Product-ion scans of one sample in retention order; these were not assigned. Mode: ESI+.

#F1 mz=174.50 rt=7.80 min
mz,intensity
59.048,27
70.066,31
73.065,30
77.039,36
84.082,21
84.961,20
91.057,22
93.064,27
103.043,21
105.072,24
107.049,25
115.054,25
117.065,26
118.077,22
120.082,26
130.072,30
132.079,21
133.062,19
135.043,70
135.102,26
136.106,21
137.096,26
139.039,31
145.068,20
149.023,100
157.084,32
158.094,22
159.075,32
160.087,20
161.071,22
161.095,28
162.112,87
163.037,57
163.077,19
169.119,20
170.091,42

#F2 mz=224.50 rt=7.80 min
mz,intensity
69.069,14
70.067,12
81.070,14
91.053,15
93.068,16
100.074,92
117.069,14
121.030,13
121.064,14
127.111,12
129.069,17
133.101,12
134.061,20
143.083,12
147.073,17
149.023,86
153.127,15
155.072,12
159.065,29
160.083,11
161.099,28
165.058,24
166.062,11
173.084,16
177.053,28
187.103,21
203.056,12
205.160,98
206.160,19
211.092,13
213.163,14
215.125,29
216.159,100
217.159,16
219.173,22
220.180,36

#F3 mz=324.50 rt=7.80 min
mz,intensity
86.058,44
89.059,69
112.894,28
133.086,91
137.093,33
151.097,36
163.095,40
175.094,29
176.108,36
177.113,61
179.070,33
189.099,36
195.120,47
199.168,36
203.054,37
211.071,47
217.095,56
221.144,29
243.127,30
261.160,28
283.179,32
287.097,44
288.209,30
289.123,100
291.696,30
301.138,96
302.137,34
303.143,85
305.124,34
307.171,48
313.181,29
315.123,37
317.112,41
318.157,28
319.139,52
320.119,33

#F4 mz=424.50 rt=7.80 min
mz,intensity
86.060,5
89.060,20
131.071,3
133.086,33
134.089,2
177.112,15
178.119,2
195.117,2
207.032,3
221.086,3
221.138,6
265.169,3
270.165,2
283.177,3
295.101,3
327.204,4
371.228,5
397.243,2
401.255,4
402.238,3
404.754,3
405.257,3
409.183,4
411.229,2
413.258,2
414.268,3
415.257,100
416.257,28
417.261,5
418.244,4
418.758,3
419.268,3
419.760,6
420.260,5

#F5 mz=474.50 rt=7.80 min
mz,intensity
87.045,4
89.060,25
90.064,3
131.072,5
133.086,68
134.090,9
175.098,6
177.113,44
178.117,7
219.123,2
221.140,17
222.143,2
239.152,4
265.168,13
283.177,5
309.194,8
327.202,6
341.017,5
353.222,7
371.231,11
372.234,2
415.257,14
416.257,3
429.091,3
441.275,4
445.124,4
453.214,42
454.216,9
455.248,20
456.256,5
459.282,100
460.288,62
461.289,18
462.289,6
467.191,3
472.274,6

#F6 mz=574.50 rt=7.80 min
mz,intensity
133.084,19
530.825,21
531.321,15
538.830,16
543.308,44
550.322,17
550.802,15
551.216,18
552.325,24
553.225,20
553.316,17
557.253,32
558.283,25
560.330,100
560.794,22
561.319,46
561.809,20
562.316,30
564.338,28
565.283,28
566.305,16
569.297,15
569.791,17
570.360,39
571.264,29
571.347,33
572.345,26

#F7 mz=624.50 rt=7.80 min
mz,intensity
120.079,14
175.118,9
284.086,12
302.097,14
355.071,8
388.229,7
403.161,12
421.171,9
431.155,17
445.249,45
446.253,14
544.237,14
562.250,12
574.295,50
575.296,19
595.308,7
603.791,100
604.291,86
604.793,51
605.303,18
610.180,11
610.337,22
611.180,11
611.340,7
612.325,7
614.783,51
615.282,43
615.777,15
619.278,9
620.351,8
622.769,37

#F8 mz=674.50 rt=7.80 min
mz,intensity
274.104,10
428.142,13
445.253,40
446.150,20
574.298,34
575.214,12
575.298,13
593.225,16
645.331,100
646.336,37
649.372,18
651.281,25
651.776,12
652.283,11
652.374,10
652.810,16
653.321,15
654.312,13
666.388,21
666.823,10
667.398,23
668.390,14
672.350,11

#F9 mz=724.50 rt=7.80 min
mz,intensity
389.131,18
445.252,44
574.291,48
632.309,17
645.333,100
646.338,40
685.429,60
686.432,20
697.429,26
700.438,27
701.307,18
704.918,19
705.785,46
706.286,43
706.783,17
707.407,86
708.253,17
708.417,46
709.270,16
709.420,53
710.411,36
711.417,24
712.392,18
713.770,27
714.275,21
715.897,23
717.288,17
721.387,45
722.427,18

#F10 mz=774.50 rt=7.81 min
mz,intensity
445.251,11
460.170,4
574.293,10
632.216,5
645.328,23
646.330,8
675.813,6
751.417,5
752.311,24
752.461,6
752.812,21
753.313,13
753.397,10
753.812,5
754.407,5
755.308,6
758.411,18
759.422,7
759.845,4
760.354,6
761.335,5
763.305,9
763.429,4
763.802,4
764.303,5
765.356,15
766.352,4
767.407,8
768.424,5
768.850,100
769.353,93
769.854,49
770.355,22
770.858,6

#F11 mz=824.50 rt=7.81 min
mz,intensity
795.471,11
796.502,43
797.490,17
801.325,14
803.305,21
804.473,48
804.978,19
805.465,22
806.334,11
806.464,21
806.803,37
807.308,28
807.435,21
807.812,17
808.498,97
809.013,23
809.502,71
809.811,19
809.996,13
810.308,19
810.483,26
810.535,13
811.000,18
811.495,14
812.430,14
815.459,17
816.411,11
816.474,32
817.473,20
817.797,21
818.293,12
818.480,100
819.485,52
820.481,36
821.484,17
822.360,24

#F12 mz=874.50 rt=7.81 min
mz,intensity
274.093,12
838.509,22
839.511,14
850.466,11
851.451,17
852.521,19
853.523,15
854.503,50
854.965,10
855.349,9
855.493,19
856.518,10
857.492,9
858.471,15
859.492,14
859.953,22
860.497,76
861.489,36
862.477,24
862.538,10
863.502,12
863.969,9
864.462,100
865.469,52
866.470,18
867.478,15
868.482,12
869.521,12
870.951,13
872.478,12
874.507,22

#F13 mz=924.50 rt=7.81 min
mz,intensity
706.280,25
864.063,29
901.507,35
902.513,51
903.504,46
904.494,48
905.183,38
905.430,41
905.475,24
905.531,82
905.588,29
906.474,84
906.537,81
906.948,29
907.554,100
908.185,24
908.515,75
908.572,36
909.485,81
910.486,57
911.116,29
911.438,51
912.558,31
913.950,29
915.537,40
916.529,39
917.480,66
918.488,50
919.159,39
919.476,27
919.570,30
919.998,31
920.495,43
921.500,48
922.487,38
922.538,69

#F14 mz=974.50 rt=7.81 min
mz,intensity
950.587,19
951.418,25
951.563,13
952.415,12
953.518,60
953.855,74
954.186,59
954.521,55
954.848,31
958.527,11
959.538,44
960.556,31
960.847,27
961.178,54
961.512,72
961.855,21
962.186,17
962.527,21
963.524,13
965.564,16
966.166,19
966.508,42
966.848,30
967.187,51
967.519,53
967.857,40
968.172,34
968.509,38
968.846,38
969.184,14
969.503,13
971.555,100
972.564,63
972.863,13
974.503,37

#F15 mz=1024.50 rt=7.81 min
mz,intensity
949.555,2
963.551,2
991.535,3
1001.544,6
1001.812,2
1002.556,7
1003.399,3
1003.548,28
1004.547,18
1005.544,29
1006.543,19
1007.529,5
1007.877,2
1008.176,2
1008.556,2
1009.539,3
1012.623,2
1013.521,2
1014.137,3
1014.545,2
1015.427,2
1015.526,4
1016.532,5
1016.635,2
1017.521,2
1017.596,5
1018.538,2
1019.560,7
1020.517,100
1021.519,56
1022.517,21

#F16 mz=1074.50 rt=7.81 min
mz,intensity
740.279,30
870.332,26
884.297,16
1039.142,22
1048.971,29
1051.462,26
1051.635,18
1052.161,33
1053.495,22
1054.225,27
1054.592,36
1055.578,38
1056.580,51
1057.622,38
1058.475,74
1058.634,27
1059.445,29
1059.582,35
1060.640,100
1061.555,19
1061.636,35
1062.610,26
1062.685,18
1065.535,17
1065.718,18
1070.607,55
1071.604,37
1072.590,38
1072.663,16

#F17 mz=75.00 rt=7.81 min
mz,intensity
51.021,5
53.000,6
53.038,8
55.023,3
55.050,7
56.049,2
57.032,3
58.028,4
58.867,9
59.050,100
60.048,13
60.081,8
61.038,23
69.042,15
70.064,10
72.080,5
73.062,5

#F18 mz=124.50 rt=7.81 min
mz,intensity
51.022,6
55.054,11
56.049,7
57.066,8
58.064,83
59.047,46
59.071,18
65.037,24
67.053,9
69.066,7
70.064,13
71.060,6
72.080,19
73.063,30
74.067,11
77.039,12
79.054,16
80.049,12
83.048,8
84.044,10
85.067,6
86.061,6
91.053,20
93.063,9
101.061,6
105.034,11
106.065,11
108.077,10
109.077,8
110.061,7
114.066,14
118.085,100
120.079,7
121.028,9
121.066,7
122.094,7

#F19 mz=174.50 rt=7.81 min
mz,intensity
55.054,19
59.048,21
69.070,15
70.065,16
73.064,34
77.039,25
84.959,17
85.027,21
91.056,26
103.049,19
107.086,20
121.029,19
128.063,19
129.060,23
130.088,16
131.086,16
133.067,22
135.046,44
136.076,16
137.100,17
139.038,19
141.956,16
143.113,17
149.024,100
149.114,18
150.028,30
152.141,16
157.092,24
158.094,25
161.103,32
162.114,73
163.038,49
163.120,22
169.082,17
170.099,19
171.101,25

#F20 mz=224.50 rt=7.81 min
mz,intensity
69.070,17
77.038,15
91.055,17
93.070,13
100.076,72
111.119,16
117.070,15
121.063,14
127.112,20
129.069,13
133.102,13
134.060,19
135.059,14
138.096,13
141.003,18
145.101,19
149.024,96
150.027,17
159.066,30
161.095,15
165.059,25
173.095,14
177.054,23
177.126,13
188.076,17
189.057,17
204.140,13
205.160,100
206.164,20
207.180,17
209.157,20
214.091,23
216.160,74
217.165,20
218.174,15
220.182,29

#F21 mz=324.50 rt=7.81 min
mz,intensity
86.057,40
87.044,63
89.058,38
111.117,39
112.896,36
131.075,37
133.085,67
137.093,46
141.092,34
151.092,49
165.079,43
175.099,60
178.120,42
179.115,35
195.122,39
197.922,56
217.098,56
249.156,68
281.049,36
282.133,36
289.120,47
292.184,43
301.138,100
303.140,98
305.141,48
307.177,38
308.159,54
311.201,60
312.251,46
313.235,59
315.214,47
316.169,38
317.119,98
318.107,38
319.124,81
321.124,71

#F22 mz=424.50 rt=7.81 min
mz,intensity
86.059,4
87.044,3
89.059,20
131.070,3
133.085,31
175.095,2
177.110,15
178.118,2
195.116,3
207.034,2
219.124,2
221.083,3
221.135,6
239.151,3
265.161,4
270.163,2
295.103,2
309.185,3
327.199,4
371.227,4
399.223,3
401.255,5
403.236,2
404.755,3
405.154,2
407.168,3
409.180,7
411.216,3
412.250,3
415.253,100
416.256,31
417.252,6
419.263,5
419.756,6
420.264,5
422.179,4

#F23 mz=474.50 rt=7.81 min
mz,intensity
87.043,5
89.058,29
131.069,6
133.085,79
134.088,9
175.096,5
177.111,49
178.115,7
221.137,18
222.143,3
239.147,4
265.163,15
266.165,3
283.176,6
309.190,10
327.199,6
341.016,4
353.217,9
371.228,15
372.234,4
397.243,3
415.255,17
416.255,4
429.090,3
441.272,4
445.119,4
453.209,37
454.214,9
455.248,19
456.249,7
459.277,100
460.283,65
461.285,22
462.283,8
467.192,3
472.274,7

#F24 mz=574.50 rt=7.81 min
mz,intensity
133.083,20
530.827,19
543.298,53
550.313,20
550.815,16
551.206,18
552.328,17
555.294,18
556.338,20
557.263,50
557.799,24
558.302,37
558.796,16
559.796,19
560.330,100
560.798,19
561.318,59
561.811,20
562.316,34
563.332,16
564.330,41
564.849,25
565.279,25
566.315,24
568.327,20
569.286,20
569.804,24
570.302,17
570.362,43
570.814,20
571.266,30
571.356,26
572.336,38

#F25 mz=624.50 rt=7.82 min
mz,intensity
120.080,16
284.087,15
302.097,13
355.071,8
403.162,16
421.172,8
431.155,16
445.251,50
446.253,14
449.166,9
544.242,16
545.245,9
562.248,14
574.294,62
575.296,19
603.794,97
604.294,100
604.798,46
605.309,26
610.187,17
610.355,27
611.175,12
611.356,9
612.185,9
612.332,11
614.786,61
615.285,54
615.786,19
616.293,9
622.771,37

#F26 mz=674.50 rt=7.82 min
mz,intensity
274.102,12
428.140,16
445.251,43
446.153,19
574.290,42
593.220,15
642.399,13
645.333,100
646.333,40
647.335,10
649.373,19
650.388,12
651.276,31
651.779,21
652.353,15
652.817,35
653.321,32
654.335,25
663.376,12
664.345,13
666.388,22
667.324,11
667.402,20
668.366,19
671.338,13

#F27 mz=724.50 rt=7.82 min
mz,intensity
175.118,8
187.071,14
242.078,14
389.131,17
445.253,49
446.150,10
446.255,13
543.169,12
561.179,18
574.296,55
575.298,15
632.303,13
632.802,11
645.333,100
646.336,42
647.335,11
685.429,12
690.232,14
705.787,11
706.291,9
707.404,16
708.248,24
708.402,9
709.253,9
710.414,8
721.396,8

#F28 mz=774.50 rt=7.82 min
mz,intensity
445.249,8
574.290,8
645.331,12
646.332,6
675.818,4
751.419,4
752.308,100
752.811,77
753.310,51
753.814,27
754.317,9
755.314,19
755.817,17
756.315,7
758.411,14
759.420,6
760.325,5
760.453,4
761.320,4
763.299,33
763.804,21
764.306,14
764.801,6
765.343,11
766.306,9
767.418,5
768.851,72
769.351,60
769.852,41
770.354,17
770.854,5
771.290,16
771.790,13
772.293,10
772.789,4

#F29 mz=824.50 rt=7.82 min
mz,intensity
733.330,13
733.842,14
744.325,14
795.473,14
796.500,31
797.497,20
801.257,16
801.782,23
802.269,16
802.474,13
803.307,32
804.267,23
804.466,34
804.974,23
805.288,15
805.468,20
806.471,18
806.814,30
807.311,26
807.461,18
807.808,17
808.499,69
809.506,45
810.318,15
810.497,34
812.252,16
812.758,14
814.453,16
815.257,13
815.761,15
816.468,21
817.473,13
818.485,100
819.476,60
820.489,42
821.469,13

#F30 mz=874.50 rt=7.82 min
mz,intensity
274.092,18
733.828,16
744.319,13
752.305,22
836.482,12
838.502,49
839.507,18
850.489,25
850.965,18
851.465,25
852.518,32
853.510,16
854.493,60
854.981,13
855.516,18
856.501,15
859.952,20
860.481,100
861.484,50
862.491,34
863.488,23
863.953,15
864.458,97
865.457,21
865.500,23
866.467,22
867.493,15
868.508,32
869.498,18
870.520,19
874.493,29

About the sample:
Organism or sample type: Homo sapiens
MS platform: TripleTOF 5600+
Method: SWATH positive mode
Material: serum
Clinical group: NASH with hepatocellular carcinoma
Data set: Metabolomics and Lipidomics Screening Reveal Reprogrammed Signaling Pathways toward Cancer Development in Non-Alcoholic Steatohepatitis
